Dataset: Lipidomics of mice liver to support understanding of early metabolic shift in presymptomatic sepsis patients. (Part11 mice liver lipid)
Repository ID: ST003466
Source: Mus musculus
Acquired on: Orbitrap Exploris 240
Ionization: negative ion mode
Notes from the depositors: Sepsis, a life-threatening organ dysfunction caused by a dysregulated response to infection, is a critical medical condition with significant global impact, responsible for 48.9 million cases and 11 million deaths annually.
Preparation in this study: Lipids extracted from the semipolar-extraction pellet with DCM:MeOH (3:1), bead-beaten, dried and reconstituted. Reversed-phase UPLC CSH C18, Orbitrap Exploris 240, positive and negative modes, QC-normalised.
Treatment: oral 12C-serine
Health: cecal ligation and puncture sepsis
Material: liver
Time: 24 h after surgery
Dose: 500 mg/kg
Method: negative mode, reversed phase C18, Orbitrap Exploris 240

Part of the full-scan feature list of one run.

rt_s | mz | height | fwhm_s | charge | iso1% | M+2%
767 | 681.511 | 7.7e4 | 11 | 1 | 36 | -
767 | 753.473 | 7.6e4 | 13 | 1 | 51 | -
767 | 862.557 | 5.2e4 | 12 | 1 | 49 | -
767 | 502.859 | 1.4e5 | 132 | - | - | -
767 | 768.555 | 7.3e4 | 13 | 1 | 52 | -
768 | 418.894 | 5.9e4 | 131 | - | - | -
770 | 611.545 | 1.1e5 | 13 | 1 | 25 | -
770 | 627.532 | 7.0e4 | 13 | - | - | -
771 | 600.512 | 1.2e5 | 13 | 1 | 50 | 38
771 | 818.570 | 9.0e4 | 13 | 1 | 54 | -
773 | 610.541 | 2.7e5 | 12 | - | - | -
773 | 883.625 | 7.9e4 | 14 | - | - | -
773 | 706.821 | 6.7e4 | 133 | - | - | -
777 | 882.622 | 1.6e5 | 16 | - | - | -
778 | 296.882 | 5.8e4 | 121 | - | - | -
782 | 498.847 | 8.4e4 | 134 | - | - | -
783 | 316.887 | 6.5e4 | 148 | - | - | -
784 | 294.885 | 1.4e5 | 159 | - | - | -
784 | 592.837 | 5.0e4 | 151 | - | - | -
784 | 796.348 | 4.9e4 | 8 | 1 | 78 | -
784 | 797.481 | 2.2e5 | 7 | 1 | 39 | 14
784 | 775.347 | 1.5e5 | 9 | 1 | 41 | 70
784 | 570.846 | 1.5e5 | 137 | 1 | 13 | -
784 | 430.859 | 8.5e4 | 152 | - | - | -
784 | 804.459 | 5.1e4 | 6 | - | - | -
784 | 737.390 | 5.0e4 | 6 | - | - | -
784 | 753.385 | 5.0e4 | 7 | 1 | 53 | 62
785 | 671.484 | 1.8e5 | 7 | - | - | -
785 | 698.502 | 1.7e5 | 8 | - | - | -
785 | 265.148 | 6.5e4 | 22 | - | - | -
785 | 356.923 | 6.4e4 | 140 | - | - | -
785 | 796.484 | 6.2e4 | 8 | - | - | -
785 | 798.347 | 6.2e4 | 6 | - | - | -
785 | 793.507 | 5.1e4 | 7 | - | - | -
786 | 311.169 | 2.7e5 | 36 | 1 | 25 | -
786 | 756.336 | 2.2e5 | 9 | 1 | 46 | -
786 | 212.911 | 1.1e5 | 32 | - | - | -
786 | 673.481 | 6.8e4 | 7 | 1 | 50 | -
786 | 691.425 | 6.5e4 | 4 | - | - | -
786 | 748.503 | 1.6e5 | 7 | - | - | -
786 | 803.456 | 1.0e5 | 7 | - | - | -
786 | 424.911 | 7.5e4 | 160 | - | - | -
786 | 248.849 | 5.4e4 | 5 | - | - | -
786 | 293.178 | 5.2e4 | 12 | - | - | -
786 | 1299.975 | 5.0e4 | 4 | 1 | 85 | -
787 | 339.200 | 2.0e5 | 15 | - | - | -
787 | 672.486 | 1.0e5 | 6 | - | - | -
787 | 725.479 | 8.6e4 | 7 | 1 | 38 | -
788 | 232.915 | 1.1e5 | 49 | - | - | -
788 | 274.960 | 6.8e4 | 9 | - | - | -
788 | 794.570 | 2.7e5 | 5 | 1 | 48 | -
788 | 616.224 | 5.5e4 | 12 | - | - | -
789 | 492.109 | 1.2e5 | 29 | 1 | 30 | 105
789 | 805.644 | 1.1e5 | 5 | 1 | 33 | -
789 | 899.647 | 6.0e4 | 7 | 1 | 60 | -
790 | 504.135 | 1.2e5 | 27 | - | - | -
790 | 790.596 | 1.1e5 | 5 | 1 | 61 | 65
790 | 868.612 | 6.9e4 | 5 | - | - | -
790 | 766.539 | 5.3e4 | 24 | - | - | -
790 | 496.103 | 5.1e4 | 21 | - | - | -
790 | 800.625 | 2.8e5 | 5 | 1 | 53 | 14
790 | 826.640 | 2.4e5 | 5 | 1 | 54 | 18
790 | 816.611 | 1.3e5 | 5 | - | - | -
790 | 817.613 | 1.1e5 | 4 | 1 | 58 | -
790 | 802.514 | 1.1e5 | 5 | 1 | 30 | -
790 | 988.581 | 8.8e4 | 6 | 1 | 42 | -
790 | 894.627 | 7.0e4 | 5 | - | - | -
790 | 688.589 | 5.6e4 | 3 | - | - | -
790 | 340.203 | 5.0e4 | 12 | - | - | -
791 | 926.609 | 2.4e5 | 6 | 1 | 56 | 19
791 | 823.496 | 1.6e5 | 7 | - | - | -
791 | 782.352 | 1.5e5 | 6 | 1 | 36 | -
791 | 884.638 | 1.5e5 | 6 | - | - | -
791 | 942.500 | 1.1e5 | 6 | 1 | 63 | -
791 | 465.247 | 8.5e4 | 16 | 1 | 46 | -
791 | 752.559 | 7.6e4 | 6 | 1 | 49 | -
791 | 1099.271 | 6.0e4 | 5 | 1 | 105 | 103
791 | 948.517 | 5.3e4 | 8 | - | - | -
792 | 636.557 | 2.3e5 | 5 | 1 | 47 | 13
792 | 492.362 | 2.0e5 | 9 | - | - | -
792 | 697.499 | 1.9e5 | 5 | - | - | -
792 | 626.528 | 1.4e5 | 4 | 1 | 37 | 36
792 | 880.529 | 1.4e5 | 6 | 1 | 65 | -
792 | 874.514 | 1.4e5 | 5 | 1 | 59 | -
792 | 848.593 | 9.8e4 | 5 | 1 | 60 | 45
792 | 801.362 | 9.0e4 | 6 | - | - | -
792 | 751.494 | 8.7e4 | 5 | 1 | 43 | -
792 | 994.598 | 8.1e4 | 6 | 1 | 63 | -
792 | 704.544 | 6.8e4 | 5 | 1 | 73 | -
792 | 1056.568 | 6.5e4 | 7 | 1 | 52 | -
792 | 1010.488 | 6.1e4 | 8 | 1 | 69 | -
792 | 761.406 | 5.5e4 | 5 | - | - | -
792 | 788.384 | 2.2e5 | 6 | 1 | 61 | 65
792 | 377.273 | 2.0e5 | 20 | - | - | -
792 | 508.876 | 1.9e5 | 155 | - | - | -
792 | 774.518 | 1.9e5 | 5 | - | - | -
792 | 653.492 | 1.6e5 | 5 | 1 | 46 | 33
792 | 421.226 | 1.4e5 | 17 | - | - | -
792 | 829.472 | 1.4e5 | 5 | 1 | 36 | -
792 | 576.863 | 1.3e5 | 151 | - | - | -
792 | 449.312 | 1.0e5 | 8 | 1 | 37 | -
792 | 1352.007 | 9.1e4 | 4 | 1 | 84 | 48
792 | 277.184 | 8.8e4 | 7 | - | - | -
792 | 699.498 | 8.1e4 | 5 | 1 | 38 | -
792 | 798.415 | 7.1e4 | 5 | 1 | 48 | -
792 | 291.200 | 6.5e4 | 14 | - | - | -
792 | 847.476 | 6.4e4 | 5 | - | - | -
792 | 829.528 | 6.3e4 | 5 | - | - | -
792 | 793.541 | 6.3e4 | 4 | - | - | -
792 | 776.401 | 6.1e4 | 4 | - | - | -
792 | 696.502 | 5.9e4 | 5 | - | - | -
792 | 763.406 | 5.9e4 | 5 | 1 | 45 | -
792 | 492.898 | 5.8e4 | 54 | - | - | -
792 | 870.499 | 5.4e4 | 4 | - | - | -
792 | 777.401 | 5.4e4 | 5 | 1 | 73 | -
792 | 757.407 | 5.1e4 | 3 | - | - | -
792 | 760.406 | 5.0e4 | 5 | - | - | -
792 | 782.570 | 4.9e4 | 5 | - | - | -
793 | 724.518 | 1.6e5 | 7 | 1 | 38 | -
793 | 838.558 | 1.4e5 | 8 | - | - | -
793 | 1207.717 | 1.2e5 | 5 | 1 | 68 | 42
793 | 308.935 | 5.3e4 | 16 | - | - | -
794 | 679.563 | 1.8e5 | 5 | 1 | 45 | -
794 | 730.560 | 1.8e5 | 6 | 1 | 52 | -
794 | 824.500 | 8.4e4 | 6 | - | - | -
794 | 906.544 | 5.6e4 | 9 | - | - | -
794 | 512.166 | 7.9e4 | 20 | 1 | 39 | -
794 | 1041.604 | 7.9e4 | 6 | - | - | -
794 | 675.550 | 7.2e4 | 5 | - | - | -
794 | 507.294 | 6.9e4 | 24 | - | - | -
795 | 973.615 | 8.4e4 | 5 | - | - | -
796 | 911.647 | 2.7e5 | 5 | 1 | 56 | -
796 | 535.289 | 1.2e5 | 22 | - | - | -
796 | 979.634 | 1.0e5 | 5 | 1 | 53 | -
796 | 543.224 | 7.8e4 | 19 | 1 | 36 | -
796 | 901.615 | 7.5e4 | 5 | 1 | 75 | 43
796 | 833.631 | 6.7e4 | 3 | 1 | 83 | 46
796 | 561.229 | 6.6e4 | 11 | - | - | -
796 | 802.561 | 5.3e4 | 18 | - | - | -
796 | 879.546 | 5.2e4 | 4 | - | - | -
796 | 1109.592 | 5.0e4 | 3 | - | - | -
796 | 565.281 | 1.7e5 | 28 | - | - | -
796 | 924.528 | 1.2e5 | 5 | 1 | 63 | -
796 | 992.516 | 1.0e5 | 4 | - | - | -
796 | 852.529 | 8.2e4 | 4 | 1 | 53 | 58
796 | 1060.502 | 7.2e4 | 3 | - | - | -
796 | 888.572 | 6.9e4 | 5 | - | - | -
796 | 778.574 | 5.6e4 | 5 | - | - | -
796 | 969.604 | 5.6e4 | 3 | - | - | -
796 | 998.533 | 5.4e4 | 4 | - | - | -
797 | 885.631 | 1.9e5 | 5 | 1 | 48 | 13
797 | 930.545 | 1.5e5 | 5 | 1 | 60 | -
797 | 953.620 | 8.3e4 | 4 | 1 | 55 | -
797 | 495.244 | 8.2e4 | 16 | - | - | -
797 | 616.224 | 8.1e4 | 20 | - | - | -
797 | 947.602 | 6.3e4 | 3 | - | - | -
797 | 875.686 | 6.1e4 | 6 | 1 | 79 | -
798 | 857.674 | 1.5e5 | 5 | 1 | 53 | 18
798 | 852.656 | 1.5e5 | 4 | 1 | 51 | -
798 | 842.627 | 7.3e4 | 3 | - | - | -
799 | 205.840 | 9.5e4 | 21 | - | - | -
800 | 1482.906 | 7.7e4 | 3 | 1 | 105 | -
800 | 688.589 | 1.6e5 | 4 | 1 | 37 | -
800 | 678.558 | 8.3e4 | 9 | - | - | -
801 | 609.557 | 1.9e5 | 8 | 1 | 44 | -
801 | 705.579 | 5.4e4 | 8 | - | - | -
802 | 612.557 | 2.4e5 | 4 | 1 | 41 | -
802 | 602.528 | 1.3e5 | 5 | 1 | 41 | 36
802 | 626.548 | 8.4e4 | 8 | 1 | 43 | -
802 | 680.543 | 7.9e4 | 3 | - | - | -
802 | 622.535 | 6.0e4 | 11 | 1 | 39 | -
802 | 609.330 | 5.0e4 | 20 | - | - | -
802 | 846.622 | 1.4e5 | 6 | 1 | 53 | -
802 | 629.547 | 1.0e5 | 3 | 1 | 30 | -
802 | 599.529 | 9.6e4 | 9 | 1 | 39 | 35
802 | 677.544 | 9.3e4 | 9 | - | - | -
802 | 772.577 | 8.8e4 | 5 | - | - | -
802 | 1219.805 | 5.6e4 | 3 | 1 | 102 | -
803 | 884.638 | 9.9e4 | 5 | - | - | -
803 | 792.612 | 7.1e4 | 6 | 1 | 60 | -
803 | 395.908 | 6.5e4 | 16 | - | - | -
803 | 839.561 | 6.1e4 | 4 | - | - | -
804 | 828.590 | 8.4e4 | 3 | - | - | -
804 | 846.564 | 8.3e4 | 5 | 1 | 55 | -
804 | 830.591 | 5.9e4 | 26 | - | - | -
804 | 870.560 | 5.9e4 | 5 | 1 | 68 | -
805 | 327.921 | 5.4e4 | 34 | - | - | -
807 | 384.935 | 1.1e5 | 15 | - | - | -
807 | 259.934 | 9.9e4 | 35 | - | - | -
807 | 634.822 | 5.6e4 | 20 | - | - | -
807 | 394.892 | 4.9e4 | 29 | - | - | -
808 | 624.557 | 2.0e5 | 3 | 1 | 32 | -
808 | 300.902 | 1.3e5 | 31 | - | - | -
808 | 644.850 | 9.5e4 | 29 | - | - | -
808 | 692.544 | 7.5e4 | 3 | - | - | -
808 | 712.838 | 7.1e4 | 15 | - | - | -
808 | 566.835 | 6.4e4 | 22 | - | - | -
809 | 650.573 | 1.5e5 | 4 | 1 | 42 | -
809 | 614.528 | 1.1e5 | 4 | 1 | 36 | 33
809 | 640.544 | 1.1e5 | 4 | - | - | -
